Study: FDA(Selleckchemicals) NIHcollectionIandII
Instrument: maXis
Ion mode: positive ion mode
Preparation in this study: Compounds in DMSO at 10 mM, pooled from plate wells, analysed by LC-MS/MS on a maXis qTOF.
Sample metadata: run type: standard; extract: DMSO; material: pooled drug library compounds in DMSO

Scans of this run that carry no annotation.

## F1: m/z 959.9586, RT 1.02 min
959.966|9999; 957.985|1181; 900.717|682; 752.965|577;
860.556|564; 859.003|538; 842.198|459; 942.211|459;
944.209|459

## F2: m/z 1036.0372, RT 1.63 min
943.991|9999; 944.985|3527; 115.037|2995; 526.508|685;
944.149|503; 923.667|437; 573.014|408; 105.046|394;
107.967|386; 783.418|386; 635.387|379; 527.010|372;
525.443|350; 945.997|328; 742.231|313; 943.675|313;
133.980|306; 743.957|306; 498.478|284; 572.540|284;
945.774|284; 914.958|277; 149.016|270; 415.862|270;
505.833|262; 942.948|262; 943.235|262; 786.296|255

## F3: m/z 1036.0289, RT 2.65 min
943.990|9999; 944.987|2522; 115.037|1743; 526.493|1012;
945.991|584; 908.162|496; 921.990|487; 663.311|467;
943.364|389; 827.732|380; 942.190|370; 929.477|360;
944.452|360; 908.210|341; 943.829|321; 944.172|282

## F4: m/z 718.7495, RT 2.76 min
687.744|9999; 688.244|6752; 688.748|3535; 504.191|3237;
718.753|2890; 474.665|2355; 495.681|1537; 163.061|1518;
145.051|1445; 504.682|1390; 475.176|1191; 495.180|1018;
585.225|954; 689.244|954; 465.661|891; 496.176|845;
127.044|827; 128.043|827; 458.159|791; 702.251|782;
467.160|773; 689.743|763; 467.672|718; 206.068|709;
458.669|709; 466.657|709; 460.661|700; 505.690|700

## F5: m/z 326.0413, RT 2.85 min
326.043|9999; 285.275|388; 195.063|335; 130.970|288;
298.198|288; 185.870|276; 234.070|276; 133.085|265;
175.073|265; 177.108|259; 208.011|259; 285.089|253;
148.065|235; 171.109|235; 223.081|235; 324.106|229;
267.261|224; 219.207|218; 305.268|218; 311.142|218;
170.025|206; 207.045|206; 176.080|182

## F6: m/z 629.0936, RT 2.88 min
326.041|9999; 328.038|4633; 327.045|1540; 329.043|466;
240.153|283; 218.950|277; 137.108|272; 152.872|266;
294.754|266; 278.845|249; 327.988|249; 420.432|238;
579.048|238; 280.063|227; 307.023|227; 535.984|227;
283.743|222; 331.095|222; 384.953|216; 420.926|216;
162.189|211; 178.222|205

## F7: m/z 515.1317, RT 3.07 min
255.110|9999; 225.056|1705; 256.114|1705; 283.017|1210;
285.013|1112; 197.023|346; 226.055|346; 402.068|341;
257.122|313; 225.197|280; 194.247|252; 404.061|252;
182.889|248; 254.920|243; 224.910|238; 186.236|234;
255.018|234; 257.067|234; 287.006|229; 154.014|220;
252.195|220; 377.264|220; 240.845|215; 166.982|210;
322.171|210; 432.972|210; 227.950|206; 387.167|206

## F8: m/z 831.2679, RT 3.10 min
358.108|9999; 360.106|5893; 359.112|1443; 362.104|983;
361.111|880; 474.176|606; 342.093|357; 475.181|328;
362.044|289; 179.815|284; 364.086|284; 340.101|274;
358.269|274; 323.197|254; 162.996|244; 341.112|240;
388.366|240; 351.150|235; 288.311|230; 69.887|225;
253.274|225; 360.160|225; 220.863|220; 239.177|220;
375.997|215; 457.046|215; 612.166|215; 185.057|210

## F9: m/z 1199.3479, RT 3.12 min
611.174|9999; 612.175|5751; 613.175|1689; 229.048|928;
606.221|903; 1199.347|853; 405.096|594; 285.014|527;
607.219|518; 416.386|468; 564.949|460; 385.262|435;
230.053|393; 391.463|368; 475.486|368; 487.466|359;
563.511|359; 629.186|359; 283.011|351; 286.977|351;
611.332|351; 557.579|343; 559.667|343; 747.142|343;
501.817|334; 509.151|334; 107.963|326; 248.061|326

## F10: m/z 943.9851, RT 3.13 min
943.990|9999; 474.173|1722; 475.160|1614; 475.190|699;
875.036|571; 506.926|492; 299.096|482; 361.103|463;
403.846|443; 434.979|443; 501.973|413; 356.113|403;
858.086|403; 599.753|394; 941.891|394; 112.105|384;
358.114|374; 305.074|364; 361.258|364; 536.759|364;
708.510|364; 359.105|345; 611.175|295

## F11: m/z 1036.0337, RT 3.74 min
943.993|9999; 944.992|2386; 115.037|1886; 946.005|722;
945.107|629; 975.812|594; 943.037|582; 515.892|559;
777.885|536; 541.899|524; 498.940|512; 526.506|512;
945.759|512; 527.018|442; 989.038|419; 920.089|407;
944.784|314

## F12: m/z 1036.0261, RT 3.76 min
943.990|9999; 944.991|4167; 115.036|1341; 116.037|755;
945.995|638; 845.371|573; 431.921|547; 505.771|534;
352.905|521; 526.493|508; 807.874|495; 936.999|495;
348.277|482; 401.873|482; 828.070|469; 947.029|456;
944.644|312
